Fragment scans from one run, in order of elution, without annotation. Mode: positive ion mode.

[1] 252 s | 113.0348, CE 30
```text
65.9694 : 100.0
104.0826 : 90.7
59.5179 : 86.6
75.1601 : 74.1
```

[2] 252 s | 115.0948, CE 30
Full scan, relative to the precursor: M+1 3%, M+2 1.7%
```text
78.2227 : 100.0
61.8527 : 98.9
51.6556 : 92.6
79.8624 : 91.9
57.3294 : 89.9
```

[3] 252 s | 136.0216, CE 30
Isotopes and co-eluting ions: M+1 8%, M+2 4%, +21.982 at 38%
```text
136.0215 : 100.0
70.6092 : 42.2
87.6063 : 37.5
97.4269 : 37.1
51.3508 : 36.6
74.3459 : 29.9
```

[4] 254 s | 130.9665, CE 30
```text
68.9699 : 100.0
97.4278 : 54.6
76.7379 : 47.4
100.2485 : 39.6
70.2670 : 37.7
89.0724 : 36.8
```

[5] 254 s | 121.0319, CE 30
```text
70.6016 : 100.0
52.4638 : 89.8
105.1161 : 80.8
99.9475 : 78.7
```

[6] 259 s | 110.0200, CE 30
```text
77.5877 : 100.0
```

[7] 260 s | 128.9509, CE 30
```text
71.0498 : 100.0
78.7685 : 88.6
58.5151 : 79.5
86.7928 : 76.2
97.3098 : 75.9
82.8351 : 71.9
53.6864 : 68.6
71.0638 : 67.8
91.3232 : 66.1
```

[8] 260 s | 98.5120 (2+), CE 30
```text
81.0702 : 100.0
87.0042 : 31.2
113.9637 : 27.5
57.9356 : 23.3
72.9377 : 22.4
79.0546 : 20.2
55.0549 : 16.8
88.0043 : 15.7
70.0656 : 13.8
69.1002 : 13.7
131.9743 : 13.7
97.0095 : 12.2
96.0091 : 10.1
90.9479 : 9.9
115.9641 : 8.1
71.0496 : 7.8
98.5122 : 7.2
53.0392 : 6.5
52.1449 : 6.1
56.9428 : 5.6
176.7587 : 5.2
61.4439 : 5.0
70.5555 : 4.9
52.3586 : 4.8
140.0111 : 4.8
137.0829 : 4.7
72.1426 : 4.6
178.4712 : 4.4
64.7866 : 4.3
```

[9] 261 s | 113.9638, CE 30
```text
68.1126 : 100.0
97.4224 : 31.6
97.4279 : 27.5
62.2585 : 15.8
71.1901 : 15.3
57.7901 : 14.7
58.8718 : 14.5
73.8883 : 14.3
56.2328 : 13.7
```

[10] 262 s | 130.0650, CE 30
```text
69.0237 : 100.0
97.4269 : 39.9
66.4014 : 30.5
```

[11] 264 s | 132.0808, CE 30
```text
86.0967 : 100.0
72.9376 : 80.7
98.0024 : 74.8
59.9997 : 59.4
```

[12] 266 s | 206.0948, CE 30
```text
189.0738 : 100.0
147.0634 : 53.8
146.0599 : 13.9
145.0842 : 10.7
160.0953 : 7.1
119.0684 : 5.6
133.0841 : 4.0
```

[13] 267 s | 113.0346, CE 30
```text
68.7239 : 100.0
68.7277 : 91.8
97.4253 : 78.7
70.5117 : 46.0
67.2427 : 45.8
58.1420 : 41.0
67.4144 : 38.4
```

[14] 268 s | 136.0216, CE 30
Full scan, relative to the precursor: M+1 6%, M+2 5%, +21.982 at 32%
```text
136.0214 : 100.0
69.0716 : 83.5
59.0876 : 33.5
130.0772 : 31.0
```

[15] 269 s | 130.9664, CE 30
```text
69.0528 : 100.0
97.4265 : 62.1
50.4061 : 42.5
82.9992 : 31.2
```

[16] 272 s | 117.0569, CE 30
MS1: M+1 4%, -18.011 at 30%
```text
68.0478 : 100.0
97.4231 : 40.1
96.0106 : 14.6
```

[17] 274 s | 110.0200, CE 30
```text
69.0456 : 100.0
97.4248 : 72.8
53.4548 : 52.9
79.7988 : 47.2
67.4970 : 45.1
64.0489 : 42.2
```

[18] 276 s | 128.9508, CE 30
```text
50.9732 : 100.0
68.7493 : 99.0
81.2074 : 94.0
51.8402 : 77.6
```

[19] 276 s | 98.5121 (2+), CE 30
```text
81.0701 : 100.0
87.0040 : 31.4
79.0545 : 26.5
113.9639 : 25.8
70.0657 : 18.6
57.9355 : 18.2
69.1025 : 15.0
72.9376 : 14.9
55.0550 : 14.8
131.9740 : 13.6
88.0044 : 13.3
97.0099 : 10.9
115.9638 : 9.4
71.0498 : 9.3
96.0093 : 8.5
53.0393 : 6.6
133.9750 : 6.5
98.5123 : 5.9
116.9951 : 5.8
147.4327 : 5.7
69.0990 : 5.6
90.9479 : 5.3
56.9431 : 4.9
82.7115 : 4.9
84.3158 : 4.8
69.6151 : 4.7
152.6110 : 4.7
59.9769 : 4.5
53.5431 : 4.5
83.1254 : 4.5
```

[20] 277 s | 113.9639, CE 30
```text
68.7278 : 100.0
68.7238 : 57.1
97.4215 : 46.9
97.4268 : 37.3
91.7442 : 27.5
83.8862 : 25.8
```

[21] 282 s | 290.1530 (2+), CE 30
```text
85.0285 : 100.0
417.2451 : 78.0
86.0965 : 75.8
70.0657 : 34.1
127.0387 : 22.9
112.0869 : 21.6
68.3384 : 19.6
69.0341 : 18.8
97.0284 : 18.1
132.1019 : 17.8
328.1613 : 17.1
304.1620 : 13.0
418.2505 : 11.3
84.0445 : 11.2
239.1275 : 11.1
241.1292 : 10.7
104.0658 : 10.7
168.5872 : 10.6
248.1326 : 10.0
287.1350 : 9.4
130.0649 : 9.0
109.0285 : 8.8
69.0706 : 6.9
81.0337 : 6.8
364.1605 : 6.4
103.0391 : 6.0
57.0341 : 5.9
97.4271 : 5.8
84.0812 : 5.8
145.0494 : 5.7
198.1239 : 5.0
152.9914 : 4.9
400.2204 : 4.8
193.0979 : 4.8
61.0289 : 4.7
97.4219 : 4.7
```

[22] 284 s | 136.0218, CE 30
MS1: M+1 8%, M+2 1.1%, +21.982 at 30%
```text
67.8010 : 100.0
67.7968 : 91.6
97.4227 : 88.9
136.0212 : 57.2
77.8208 : 26.0
87.0524 : 20.8
131.0196 : 20.2
70.3496 : 20.1
```

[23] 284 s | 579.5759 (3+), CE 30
```text
819.3237 : 100.0
819.8260 : 68.8
579.5781 : 68.6
820.3289 : 31.5
769.7891 : 29.6
187.1071 : 23.0
459.2582 : 20.1
775.7997 : 14.1
810.8151 : 12.5
811.3105 : 12.5
129.1023 : 11.7
770.2853 : 9.8
570.2441 : 8.9
626.1395 : 8.7
265.1296 : 8.3
1703.5198 : 8.0
171.1485 : 7.5
1428.8907 : 7.5
909.3083 : 7.4
242.0780 : 7.4
446.6241 : 7.0
178.3522 : 6.5
```

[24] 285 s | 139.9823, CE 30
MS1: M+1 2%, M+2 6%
```text
116.9657 : 100.0
139.9822 : 64.3
69.7690 : 39.1
97.4218 : 29.0
69.7656 : 21.8
60.4698 : 17.0
```

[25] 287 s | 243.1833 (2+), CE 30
```text
102.0913 : 100.0
243.1837 : 47.8
302.1960 : 35.9
123.1168 : 31.6
62.0606 : 16.3
86.0967 : 9.8
81.0702 : 9.7
129.1022 : 8.4
84.0813 : 6.6
197.1273 : 6.3
70.0659 : 6.1
157.1333 : 6.0
129.0655 : 5.8
103.0950 : 5.5
303.2001 : 5.5
424.3067 : 4.7
131.9742 : 4.7
```

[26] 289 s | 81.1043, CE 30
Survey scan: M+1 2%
```text
81.1043 : 100.0
79.0546 : 20.7
56.9654 : 9.0
53.0393 : 8.7
65.9940 : 4.9
```

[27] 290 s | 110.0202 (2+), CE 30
```text
69.0736 : 100.0
97.4224 : 47.5
97.4278 : 39.7
60.5279 : 30.3
55.9041 : 25.2
54.2665 : 25.1
51.3714 : 24.6
```

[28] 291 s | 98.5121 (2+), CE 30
```text
81.0701 : 100.0
87.0040 : 35.2
79.0545 : 29.9
57.9354 : 25.5
113.9638 : 22.1
72.9377 : 20.0
55.0549 : 17.6
68.4058 : 15.4
131.9745 : 15.3
68.4098 : 15.1
70.0656 : 13.5
97.0094 : 12.1
88.0044 : 10.8
53.0392 : 10.0
56.0500 : 9.6
98.5122 : 9.4
96.0092 : 7.8
71.0496 : 6.9
90.9477 : 6.7
72.8295 : 6.4
57.0340 : 6.3
62.8663 : 5.9
115.9643 : 5.8
56.6624 : 5.8
79.5543 : 5.6
70.3497 : 5.5
113.2729 : 5.5
77.2087 : 4.7
```

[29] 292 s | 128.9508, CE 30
```text
70.9984 : 100.0
78.7183 : 70.1
107.6811 : 65.7
53.8544 : 64.4
```

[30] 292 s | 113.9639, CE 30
```text
70.3281 : 100.0
59.1503 : 66.7
79.4988 : 65.3
67.0285 : 61.2
```

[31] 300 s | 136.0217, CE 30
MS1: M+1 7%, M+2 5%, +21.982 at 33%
```text
136.0218 : 100.0
69.9890 : 60.0
110.4817 : 33.3
51.5492 : 31.2
69.9856 : 30.2
```

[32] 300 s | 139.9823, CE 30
```text
116.9662 : 100.0
68.9296 : 85.6
139.9823 : 46.7
97.4224 : 31.8
116.3154 : 24.5
63.2002 : 23.3
109.5477 : 22.9
```

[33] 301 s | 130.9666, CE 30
```text
97.4241 : 100.0
70.9576 : 92.9
55.0131 : 69.4
85.9919 : 68.0
105.5984 : 67.8
81.3365 : 66.6
52.5901 : 59.4
59.1786 : 59.0
51.8409 : 57.1
```

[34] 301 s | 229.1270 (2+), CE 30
```text
124.0756 : 100.0
116.0705 : 68.6
86.0966 : 44.2
316.1656 : 38.4
138.0912 : 21.9
70.0657 : 16.6
136.0757 : 14.2
211.1082 : 11.7
317.1698 : 10.9
299.1389 : 10.9
281.1277 : 10.6
159.9693 : 10.5
141.1023 : 7.2
90.9479 : 6.6
286.1094 : 5.8
69.0706 : 5.0
113.9639 : 4.9
125.0787 : 4.6
229.1250 : 4.4
66.7191 : 4.3
96.0807 : 4.1
```

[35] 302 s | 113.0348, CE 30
```text
68.9550 : 100.0
97.4234 : 44.0
62.9164 : 30.3
54.3515 : 28.4
58.5149 : 27.7
```

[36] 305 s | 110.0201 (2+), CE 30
```text
69.4153 : 100.0
97.4274 : 49.2
101.5384 : 39.4
114.8664 : 37.6
123.9762 : 37.3
61.4577 : 35.1
93.1995 : 35.1
60.4250 : 34.9
91.0112 : 34.3
214.0699 : 34.2
129.2260 : 33.0
55.0598 : 32.9
```

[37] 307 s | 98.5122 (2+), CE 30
```text
81.0701 : 100.0
67.9627 : 28.6
87.0042 : 25.2
57.9354 : 23.3
79.0546 : 20.6
113.9638 : 20.5
131.9738 : 18.9
67.9668 : 17.5
70.0657 : 16.1
88.0044 : 15.9
72.9377 : 15.3
55.0550 : 13.8
97.0097 : 12.2
71.0498 : 12.0
115.9642 : 8.0
116.9723 : 7.7
69.0706 : 7.2
154.9888 : 6.8
57.0340 : 6.5
90.9477 : 6.3
53.0391 : 6.0
192.5687 : 5.4
88.3291 : 5.3
56.0501 : 5.2
57.5130 : 4.7
```

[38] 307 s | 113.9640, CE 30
```text
69.2781 : 100.0
97.4241 : 76.6
53.1580 : 38.9
81.8000 : 38.0
59.2320 : 37.6
```

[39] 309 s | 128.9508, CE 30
```text
68.5578 : 100.0
97.4261 : 46.2
103.8636 : 22.4
104.3130 : 20.6
60.3528 : 20.4
119.0795 : 18.8
54.8689 : 18.6
53.6685 : 17.6
```

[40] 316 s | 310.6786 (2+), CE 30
```text
85.0286 : 100.0
116.0707 : 91.9
129.1020 : 68.4
70.0657 : 65.6
103.0392 : 44.1
343.2345 : 34.2
230.1503 : 33.5
86.0968 : 33.3
84.0811 : 30.9
250.6577 : 29.7
127.0390 : 26.8
97.0286 : 21.9
458.2961 : 21.3
241.6523 : 20.8
69.0340 : 18.8
146.0275 : 18.7
268.6576 : 18.0
178.0316 : 16.9
81.0337 : 16.2
206.0270 : 15.5
84.0448 : 15.1
229.6533 : 14.3
229.1554 : 14.0
270.1804 : 13.3
178.0590 : 9.6
175.1199 : 8.9
461.9513 : 8.8
59.0497 : 8.7
414.5863 : 8.5
94.6190 : 8.1
236.0371 : 7.5
122.5275 : 7.5
208.6741 : 7.5
369.3975 : 7.5
94.5063 : 7.5
90.7645 : 7.5
```

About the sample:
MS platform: Thermo Scientific Q Exactive Plus
